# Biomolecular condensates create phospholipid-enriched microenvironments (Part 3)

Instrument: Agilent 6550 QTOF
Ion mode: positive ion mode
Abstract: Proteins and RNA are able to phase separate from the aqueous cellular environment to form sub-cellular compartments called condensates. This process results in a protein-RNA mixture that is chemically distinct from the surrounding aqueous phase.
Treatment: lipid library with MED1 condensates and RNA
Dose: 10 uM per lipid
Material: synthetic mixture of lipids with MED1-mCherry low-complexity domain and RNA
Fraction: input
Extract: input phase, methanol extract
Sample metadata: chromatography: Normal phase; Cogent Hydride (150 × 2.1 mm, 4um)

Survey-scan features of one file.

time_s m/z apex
1059 339.327 1.9e3
1059 345.276 1.7e3
1060 329.277 2.3e3
1060 296.205 2.3e3
1060 300.247 2.1e3
1060 241.106 1.8e3
1061 249.183 7.1e3
1061 141.065 2.6e3
1061 169.123 2.0e3
1062 195.102 3.8e3
1062 102.055 2.9e3
1062 143.081 2.0e3
1062 207.136 1.9e3
1062 331.042 1.6e3
1063 148.116 5.5e3
1063 181.086 2.6e3
1063 309.240 2.3e3
1063 137.060 2.2e3
1063 331.222 1.9e3
1063 427.287 1.9e3
1063 267.231 1.8e3
1064 316.161 5.7e3
1064 370.334 2.2e3
1064 328.278 2.1e3
1064 171.102 1.9e3
1064 231.159 1.9e3
1064 363.321 1.7e3
1065 105.996 1.6e4
1065 133.097 1.4e4
1065 169.093 5.0e3
1065 202.991 3.3e3
1065 182.970 3.2e3
1065 516.012 2.1e3
1065 289.177 1.8e3
1066 236.132 2.2e3
1066 244.192 2.1e3
1066 197.117 1.9e3
1067 442.909 2.3e3
1067 153.091 2.0e3
1067 833.655 1.5e3
1068 249.148 4.1e3
1068 169.123 2.3e3
1069 62.981 9.3e3
1069 348.187 6.4e3
1069 347.256 3.0e3
1069 373.198 1.7e3
1070 318.915 3.3e3
1070 369.342 2.3e3
1070 266.213 2.1e3
1070 219.174 2.1e3
1070 638.969 1.8e3
1070 239.200 1.8e3
1070 291.158 1.7e3
1071 457.042 7.2e3
1071 426.292 6.6e3
1071 207.100 3.5e3
1071 149.000 3.3e3
1071 155.077 2.8e3
1071 327.295 2.6e3
1071 753.078 2.3e3
1072 128.953 1.2e4
1072 449.000 9.3e3
1072 404.011 4.5e3
1072 443.001 3.6e3
1072 225.146 2.7e3
1072 242.007 2.5e3
1072 377.221 2.4e3
1072 309.120 2.3e3
1072 201.112 2.2e3
1072 139.094 1.9e3
1072 184.968 9.9e3
1072 228.984 5.3e3
1072 718.083 4.7e3
1072 382.942 2.9e3
1072 409.270 2.7e3
1072 207.137 2.6e3
1072 355.330 2.4e3
1072 680.904 2.4e3
1072 286.236 2.3e3
1072 486.014 2.2e3
1072 314.955 2.1e3
1072 265.214 1.7e3
1074 284.994 2.0e4
1074 271.003 6.4e3
1074 567.014 6.2e3
1074 292.960 5.1e3
1074 397.160 3.3e3
1074 267.122 2.9e3
1074 313.984 2.2e3
1074 241.004 2.8e4
1074 120.987 9.9e3
1074 366.997 9.8e3
1074 263.198 5.9e3
1074 434.009 4.6e3
1074 323.218 4.4e3
1074 308.991 4.0e3
1074 405.011 3.0e3
1074 387.286 2.4e3
1074 230.176 2.2e3
1074 758.883 1.8e3
1076 597.011 3.8e3
1076 273.208 2.5e3
1076 236.134 2.0e3
1076 404.923 5.0e3
1076 361.048 3.9e3
1076 636.942 3.2e3
1076 649.017 2.9e3
1076 280.196 2.0e3
1076 464.031 1.8e3
1076 260.187 1.8e3
1076 344.901 1.7e3
1077 76.997 1.6e4
1077 485.011 1.5e4
1077 515.008 1.3e4
1077 531.003 5.1e3
1077 382.887 3.6e3
1077 271.199 3.3e3
1077 486.927 2.9e3
1077 303.157 2.4e3
1077 223.168 2.1e3
1077 129.065 1.9e3
1078 332.184 2.1e4
1078 153.064 8.6e3
1078 304.966 7.8e3
1078 381.166 7.0e3
1078 167.079 6.5e3
1078 336.078 3.0e3
1078 365.264 2.6e3
1078 348.973 2.1e3
1078 300.989 2.1e3
1078 193.085 1.8e3
1079 425.288 2.5e4
1079 501.006 8.9e3
1079 352.081 5.3e3
1079 311.194 4.5e3
1079 353.262 4.1e3
1079 386.969 4.0e3
1079 299.258 3.6e3
1079 583.009 3.4e3
1079 225.185 2.8e3
1079 455.063 2.6e3
1079 427.292 2.6e3
1079 676.948 2.1e3
1079 404.869 1.9e3
1079 577.975 1.6e3
1080 373.060 2.1e4
1080 159.001 1.4e4
1080 761.044 1.2e4
1080 479.024 8.8e3
1080 283.225 8.4e3
1080 144.985 7.3e3
1080 291.229 5.7e3
1080 598.955 5.3e3
1080 335.127 5.3e3
1080 740.065 4.6e3
1080 559.048 3.0e3
1080 141.091 2.8e3
1080 273.181 2.8e3
1080 257.181 2.6e3
1080 560.046 2.2e3
1080 377.215 1.8e3
1081 88.978 7.4e3
1081 300.940 5.1e3
1081 222.962 4.7e3
1081 468.971 3.6e3
1081 162.941 3.5e3
1081 256.999 2.8e3
1081 87.982 2.5e3
1081 421.304 2.0e3
1081 288.945 2.0e3
1081 199.096 1.5e3
1082 311.204 4.0e3
1082 219.936 3.9e3
1082 333.240 3.3e3
1082 276.159 2.8e3
1082 281.248 2.1e3
1082 455.384 1.7e3
1083 739.063 1.6e4
1083 177.014 6.5e3
1083 323.007 5.4e3
1083 106.997 3.2e3
1083 360.906 3.1e3
1084 254.983 8.2e3
1084 154.975 6.9e3
1084 374.063 3.5e3
1084 333.277 3.0e3
1084 784.029 3.0e3
1084 259.017 2.3e3
1084 227.991 2.2e3
1084 252.160 1.8e3
1084 292.231 1.7e3
1084 196.143 1.6e3
1085 717.081 1.8e4
1085 463.029 1.2e4
1085 395.042 1.0e4
1085 307.191 4.3e3
1085 464.890 3.1e3
1085 183.970 2.8e3
1085 590.987 2.3e3
1085 309.122 2.1e3
